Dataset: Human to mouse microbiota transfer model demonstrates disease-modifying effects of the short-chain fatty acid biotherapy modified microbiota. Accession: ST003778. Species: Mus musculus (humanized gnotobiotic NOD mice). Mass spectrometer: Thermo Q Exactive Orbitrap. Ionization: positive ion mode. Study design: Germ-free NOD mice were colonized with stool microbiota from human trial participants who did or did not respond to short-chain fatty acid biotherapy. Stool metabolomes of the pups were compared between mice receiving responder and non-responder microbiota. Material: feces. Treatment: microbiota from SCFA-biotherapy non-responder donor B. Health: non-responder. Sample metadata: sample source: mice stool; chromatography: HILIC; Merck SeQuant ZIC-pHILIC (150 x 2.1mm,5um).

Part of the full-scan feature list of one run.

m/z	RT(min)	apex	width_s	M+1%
345.1815	19.59	1.5e6	24	-
176.0922	19.59	1.1e6	87	-
373.2338	19.61	5.2e6	464	-
227.1589	19.61	5.0e6	31	-
339.1541	19.63	1.1e6	38	-
316.1746	19.64	2.8e6	31	18
359.1954	19.67	1.1e6	22	-
409.1972	19.69	4.3e6	35	30
364.1870	19.69	1.6e6	39	-
354.1555	19.69	1.3e6	41	-
398.2040	19.70	2.8e6	56	-
196.1169	19.70	1.4e6	31	-
97.9915	19.72	3.7e6	152	-
273.1572	19.74	1.1e6	17	-
128.1073	19.78	4.0e6	29	-
237.1240	19.78	1.2e6	28	-
267.1709	19.81	3.7e6	37	16
274.1402	19.81	2.5e6	27	19
326.2079	19.83	1.3e6	40	-
280.1398	19.86	2.3e6	33	-
335.1612	19.86	1.0e6	52	-
271.1658	19.88	2.3e6	35	25
260.1974	19.91	2.0e6	18	-
255.1461	19.92	1.2e6	19	-
428.2151	19.94	2.7e6	26	24
228.1438	19.94	1.6e6	49	-
136.0972	19.96	1.4e6	33	-
342.2110	19.97	2.6e6	18	-
260.1504	19.97	1.8e6	38	19
290.1506	19.97	1.2e6	21	-
308.1977	19.99	1.3e6	26	-
267.1347	19.99	1.3e6	32	-
327.1690	19.99	1.2e6	17	-
393.2256	20.00	2.6e6	23	24
329.1705	20.00	1.3e6	59	-
97.9915	20.02	3.6e6	16	-
147.1132	20.02	2.1e6	24	-
454.2198	20.02	1.4e6	18	32
207.1135	20.07	2.3e6	29	-
353.1548	20.08	1.9e6	39	-
222.6564	20.10	1.2e6	58	-
138.1119	20.10	1.2e6	15	-
348.1925	20.11	2.1e6	26	29
206.1394	20.11	1.9e6	21	-
179.0927	20.13	3.3e6	18	-
256.1660	20.14	1.6e6	32	-
537.2452	20.16	2.8e6	15	-
274.2132	20.16	2.6e6	16	-
370.2337	20.17	2.2e6	23	20
246.1344	20.17	1.4e6	24	-
435.2609	20.19	1.0e6	24	-
303.1676	20.21	1.7e6	11	-
374.2372	20.21	1.2e6	428	-
449.2402	20.22	2.8e6	20	27
357.2217	20.24	1.6e6	22	-
338.2078	20.25	1.3e6	44	-
215.6556	20.25	1.3e6	18	-
137.1076	20.27	1.5e6	35	-
263.1610	20.27	1.3e6	21	-
197.1291	20.28	4.6e6	38	12
291.1557	20.30	2.2e6	35	-
493.2017	20.30	1.4e6	22	-
425.2143	20.30	1.4e6	48	-
440.2035	20.30	1.0e6	18	-
228.1333	20.32	1.9e6	26	-
374.2038	20.32	1.7e6	20	-
324.1653	20.32	1.1e6	20	-
282.1818	20.33	4.7e6	25	16
264.1714	20.33	1.9e6	34	-
299.1429	20.33	1.7e6	16	22
254.6480	20.33	1.7e6	24	-
228.1797	20.33	1.1e6	37	-
331.1483	20.35	4.5e6	44	-
179.1184	20.35	1.5e6	88	-
367.1861	20.35	1.4e6	19	-
155.1182	20.35	1.3e6	16	-
392.2178	20.35	1.1e6	17	-
346.2091	20.36	1.6e6	15	-
355.2344	20.38	1.4e6	16	-
301.1761	20.38	1.3e6	27	-
151.6456	20.39	2.7e6	4	-
151.6052	20.39	2.6e6	12	-
292.1514	20.39	2.5e6	19	35
322.1765	20.39	2.1e6	42	-
336.1922	20.39	1.9e6	30	-
395.2022	20.39	1.8e6	38	-
391.2344	20.41	3.4e6	19	-
151.6362	20.42	1.9e6	14	-
373.1742	20.44	2.1e6	28	-
151.6501	20.44	1.9e6	7	-
326.1708	20.44	1.7e6	15	24
394.1978	20.44	1.5e6	26	-
151.6428	20.44	1.4e6	13	-
418.2199	20.44	1.2e6	14	-
419.2288	20.44	1.1e6	19	-
356.1822	20.47	3.2e6	22	-
421.2446	20.47	1.7e6	14	29
302.2442	20.49	4.1e6	15	21
305.1496	20.49	1.9e6	29	-
163.1080	20.49	1.7e6	18	-
325.1764	20.49	1.4e6	26	-
276.1710	20.49	1.3e6	28	-
149.1077	20.49	1.1e6	27	-
242.1503	20.49	1.1e6	18	-
254.1868	20.49	1.0e6	84	-
445.2415	20.50	2.6e6	16	26
295.1659	20.50	1.2e6	42	-
312.1916	20.52	3.6e6	24	22
151.6480	20.52	2.1e6	7	20
296.1609	20.52	1.4e6	19	-
384.2125	20.53	3.1e6	29	-
148.0972	20.53	2.7e6	95	-
322.6796	20.53	1.6e6	12	59
576.2562	20.53	1.4e6	15	31
398.2286	20.53	1.3e6	16	-
351.2508	20.53	1.2e6	36	-
359.1634	20.55	3.3e6	17	-
327.1917	20.55	3.2e6	15	-
437.2036	20.55	3.0e6	13	23
217.1552	20.55	1.4e6	12	-
201.1239	20.55	1.1e6	33	-
383.2286	20.57	4.3e6	11	-
179.1290	20.57	3.0e6	13	23
104.0947	20.57	1.5e6	7	-
366.2019	20.57	1.3e6	26	-
402.2355	20.58	1.1e6	17	-
357.2499	20.61	4.1e6	14	-
451.2556	20.61	2.3e6	11	-
293.1606	20.61	1.6e6	14	-
104.1187	20.61	1.1e6	14	-
272.1728	20.63	1.3e6	10	-
315.1552	20.66	4.2e6	30	-
377.2188	20.66	4.1e6	13	26
407.2292	20.66	3.0e6	14	25
345.1657	20.66	2.5e6	27	27
324.1918	20.66	2.2e6	35	18
302.1715	20.68	4.5e6	16	18
153.1026	20.68	3.9e6	21	-
371.1816	20.68	2.5e6	47	26
251.1395	20.68	2.5e6	18	20
355.1867	20.68	1.7e6	27	-
316.1868	20.68	1.5e6	13	-
332.1696	20.68	1.4e6	27	-
224.1483	20.68	1.4e6	14	-
128.9538	20.68	1.3e6	143	-
389.1921	20.68	1.3e6	18	-
243.1706	20.68	1.1e6	35	-
270.1932	20.71	2.3e6	61	-
281.1503	20.72	1.6e6	25	-
288.1645	20.72	1.0e6	15	-
372.2131	20.74	5.3e6	29	10
116.1072	20.76	2.9e6	20	-
401.2512	20.77	4.5e6	10	13
258.1557	20.77	3.3e6	23	-
333.1777	20.77	1.3e6	29	-
416.2036	20.79	5.2e6	34	21
411.2361	20.79	2.2e6	14	21
250.1557	20.79	2.1e6	18	27
147.1132	20.79	1.5e6	22	-
353.1712	20.79	1.4e6	9	-
100.0758	20.83	1.2e6	27	-
200.1400	20.85	4.5e6	19	9
117.1025	20.85	1.5e6	17	-
352.1870	20.87	2.9e6	26	20
283.1658	20.87	2.9e6	33	-
316.1618	20.87	2.7e6	22	-
165.1027	20.88	1.5e6	43	-
195.1498	20.88	1.1e6	35	-
355.2344	20.88	1.0e6	10	-
270.1444	20.90	3.2e6	15	12
370.1976	20.90	2.5e6	27	-
431.2624	20.90	1.8e6	8	-
255.6560	20.90	1.4e6	12	-
355.2061	20.90	1.0e6	24	-
123.0919	20.91	4.0e6	37	14
287.6696	20.91	3.3e6	17	33
401.2417	20.91	2.9e6	9	-
205.1553	20.91	2.0e6	14	-
413.2516	20.91	2.0e6	14	-
402.2226	20.91	1.6e6	13	-
272.1973	20.91	1.3e6	68	-
323.1602	20.93	2.9e6	17	34
280.1662	20.93	2.4e6	15	22
344.1918	20.93	1.2e6	9	-
347.1821	20.94	4.8e6	17	-
266.1498	20.94	3.1e6	12	16
527.2362	20.94	1.8e6	11	28
464.2363	20.96	1.8e6	11	-
362.2042	20.98	3.9e6	14	-
284.1603	20.98	1.2e6	29	-
137.6103	20.99	4.2e6	13	-
341.1712	20.99	4.1e6	18	19
384.2262	20.99	3.5e6	22	24
399.1749	20.99	1.8e6	35	-
327.2042	20.99	1.6e6	9	-
291.1557	20.99	9.8e5	26	-
224.1305	21.01	2.3e6	24	-
266.1243	21.01	2.0e6	30	-
527.2730	21.01	1.1e6	16	35
224.1403	21.02	3.4e6	13	17
274.2129	21.02	2.3e6	13	-
359.2010	21.02	2.2e6	26	-
455.2432	21.02	1.0e6	14	-
442.2193	21.02	1.0e6	23	-
444.2345	21.04	1.6e6	11	-
363.2071	21.04	1.0e6	14	-
373.1974	21.05	2.7e6	18	-
297.1450	21.05	2.3e6	28	-
429.2464	21.07	3.0e6	19	-
325.1882	21.10	2.1e6	18	-
286.6618	21.10	1.2e6	20	-
286.1484	21.10	1.1e6	21	-
262.1557	21.13	2.4e6	28	16
317.0977	21.13	2.0e6	18	23
288.1641	21.13	1.9e6	19	-
130.0866	21.13	1.6e6	43	-
409.1641	21.13	1.6e6	12	-
435.1971	21.13	1.5e6	15	-
402.2143	21.13	1.5e6	11	-
208.1186	21.13	1.1e6	31	-
426.1976	21.15	1.1e6	23	-
340.1875	21.16	4.6e6	13	23
303.1679	21.16	1.7e6	12	-
383.1941	21.18	2.9e6	18	-
244.1656	21.18	1.6e6	13	-
166.1079	21.18	1.3e6	36	-
265.1126	21.18	1.0e6	9	-
386.1922	21.20	2.3e6	15	19
273.1567	21.20	1.6e6	13	-
387.1763	21.20	1.3e6	25	-
338.1713	21.20	1.2e6	19	-
425.1921	21.21	4.2e6	25	-
368.1822	21.21	2.1e6	15	-
279.1552	21.21	1.7e6	23	-
296.1609	21.24	2.3e6	19	-
327.1556	21.24	2.1e6	33	-
324.1561	21.24	1.4e6	13	-
377.1924	21.24	1.1e6	18	40
347.1938	21.26	2.4e6	19	-
275.1510	21.26	1.6e6	19	-
92.0707	21.26	1.6e6	23	-
163.1082	21.27	2.2e6	14	-
230.1504	21.27	1.2e6	19	-
404.2024	21.29	2.6e6	11	-
465.2091	21.29	2.2e6	23	25
375.1755	21.29	2.2e6	34	25
437.2252	21.29	1.7e6	18	-
306.1654	21.29	1.5e6	18	-
480.2306	21.29	1.0e6	14	-
359.1817	21.32	3.0e6	45	-
416.1552	21.32	2.8e6	16	28
252.1345	21.32	2.3e6	13	-
136.0972	21.32	1.7e6	20	-
188.1399	21.35	1.0e6	21	-
405.1871	21.37	1.4e6	42	-
331.1499	21.38	3.2e6	24	18
360.1786	21.38	2.3e6	8	-
442.1996	21.38	2.1e6	14	39
437.1402	21.40	2.8e6	14	-
260.1973	21.40	2.7e6	14	-
359.1621	21.40	1.4e6	15	-
256.1385	21.40	1.2e6	36	-
495.2191	21.42	2.1e6	20	27
357.1658	21.42	1.6e6	28	-
407.2035	21.42	1.5e6	16	-
195.1135	21.43	2.3e6	29	-
115.0868	21.43	2.2e6	11	-
257.1616	21.43	1.2e6	13	-
335.1720	21.45	2.6e6	18	-
236.1764	21.45	2.0e6	15	-
448.2090	21.45	1.8e6	42	-
389.1925	21.46	2.5e6	15	-
327.2032	21.46	2.4e6	20	20
415.1721	21.46	2.2e6	25	-
259.1408	21.46	2.2e6	15	-
132.1022	21.46	1.5e6	18	-
287.2448	21.46	1.1e6	51	-
197.1291	21.48	4.6e6	26	-
381.1876	21.48	4.6e6	20	-
139.0182	21.48	3.5e6	507	-
390.1885	21.48	1.6e6	16	-
141.1138	21.48	1.5e6	93	-
421.1819	21.48	1.3e6	28	-
242.1615	21.48	1.2e6	11	-
330.1549	21.53	1.1e6	13	-
182.1029	21.54	3.6e6	47	-
318.1776	21.54	2.3e6	15	-
229.1664	21.54	1.8e6	16	-
363.1526	21.54	1.3e6	18	-
177.1238	21.54	1.0e6	11	-
311.1415	21.56	1.5e6	16	25
360.1653	21.57	5.3e6	36	-
329.1522	21.57	3.5e6	16	-
164.1286	21.57	3.3e6	20	-
279.1452	21.57	1.7e6	20	-
341.1446	21.57	1.6e6	11	-
419.2154	21.57	1.4e6	15	29
328.1554	21.57	1.0e6	14	-
238.1357	21.59	3.1e6	12	22
393.1876	21.59	2.1e6	21	19
302.1435	21.59	1.7e6	23	-
455.2072	21.59	1.4e6	21	27
286.1399	21.59	1.1e6	16	-
343.1985	21.60	3.5e6	18	-
406.1334	21.60	1.8e6	16	-
192.6165	21.60	1.2e6	12	-
186.1243	21.62	1.5e6	19	20
361.1676	21.62	1.2e6	34	-
167.1184	21.64	1.4e6	17	-
274.1397	21.68	4.0e6	37	-
252.1347	21.68	2.7e6	14	14
254.1503	21.68	1.6e6	18	-
511.2146	21.68	1.1e6	17	29
130.0866	21.70	4.1e6	13	7
123.0406	21.70	3.5e6	436	-
423.1983	21.70	3.0e6	14	19
481.2038	21.72	4.2e6	17	25
144.1023	21.72	1.8e6	13	-
211.1447	21.72	1.7e6	21	21
126.0552	21.72	1.0e6	34	-
181.1341	21.73	3.3e6	22	-
260.1497	21.73	2.1e6	36	16
146.1656	21.75	1.5e6	96	-
276.1562	21.76	3.1e6	53	-
354.1819	21.76	2.3e6	48	-
256.1282	21.76	2.3e6	16	-
117.1025	21.78	1.8e6	18	-
175.1447	21.78	1.0e6	15	-
152.0922	21.84	1.5e6	27	-
162.9295	21.84	1.1e6	38	-
97.9915	21.86	4.7e6	104	-
214.1084	21.86	1.4e6	22	14
318.1546	21.86	1.1e6	30	-
216.1349	21.87	1.4e6	21	-
453.1352	21.91	1.7e6	22	28
194.1031	21.92	1.8e6	24	10
260.1716	21.92	1.5e6	15	-
319.0996	21.95	9.8e5	10	-
234.1342	21.97	4.0e6	36	-
345.1469	21.97	2.5e6	16	20
219.1345	21.99	5.3e6	28	12
189.1352	21.99	3.8e6	19	8
135.0920	21.99	1.4e6	38	-
327.1364	21.99	1.3e6	15	27
97.9915	22.03	4.7e6	10	-
422.1283	22.03	2.1e6	16	-
303.0819	22.03	1.4e6	18	19
319.0881	22.03	1.1e6	10	-
319.1900	22.05	1.0e6	15	-
379.1762	22.08	2.2e6	53	-
439.1931	22.10	3.5e6	14	23
275.1720	22.11	3.9e6	16	13
271.1290	22.11	1.2e6	33	15
215.1508	22.11	1.0e6	19	-
337.1722	22.13	1.7e6	19	-
97.9915	22.18	4.1e6	27	-
129.1025	22.18	2.3e6	15	10
358.2009	22.19	2.2e6	17	17
191.1032	22.21	2.4e6	14	-
247.1295	22.21	1.4e6	27	-
226.0870	22.21	1.2e6	15	11
169.0953	22.22	4.0e6	15	7
191.0773	22.22	1.1e6	17	-
155.1275	22.24	2.5e6	13	-
304.1506	22.32	1.4e6	69	-
241.1189	22.40	1.4e6	26	11
204.1349	22.51	1.7e6	51	9
97.9915	22.59	3.8e6	5	-
165.1028	22.83	1.6e6	44	-
215.1033	22.90	1.2e6	22	11
292.1510	23.03	2.6e6	71	-
256.1774	23.03	2.1e6	76	12
235.1084	23.04	1.5e6	50	17
250.1292	23.11	4.4e6	44	-
175.1450	23.31	1.2e6	5	-
175.1399	23.36	1.8e6	9	-
175.0944	23.38	2.3e6	9	-
175.1482	23.39	2.3e6	6	-
146.1292	23.39	1.3e6	50	-
176.1162	23.42	4.5e6	25	-
130.0978	23.42	1.8e6	23	-
158.0927	23.42	1.6e6	23	-
219.1092	23.46	3.6e6	20	-
197.1013	23.46	1.8e6	21	-
175.1069	23.47	3.1e6	23	-
175.1445	23.47	2.2e6	12	-
175.0988	23.47	1.8e6	16	-
177.1240	23.47	1.5e6	24	-
175.0899	23.47	1.4e6	20	-
349.2311	23.50	1.3e6	13	18
386.2072	23.52	3.8e6	23	19
175.1319	23.52	2.1e6	19	-
116.0708	23.52	1.5e6	31	-
97.9915	23.60	4.9e6	78	-
232.1296	23.65	1.2e6	59	-
175.1485	23.68	1.2e6	8	-
123.0555	23.94	3.6e6	48	8
98.0602	23.94	2.1e6	29	8
256.1018	23.95	1.1e6	43	16
215.0935	24.03	1.0e6	83	-
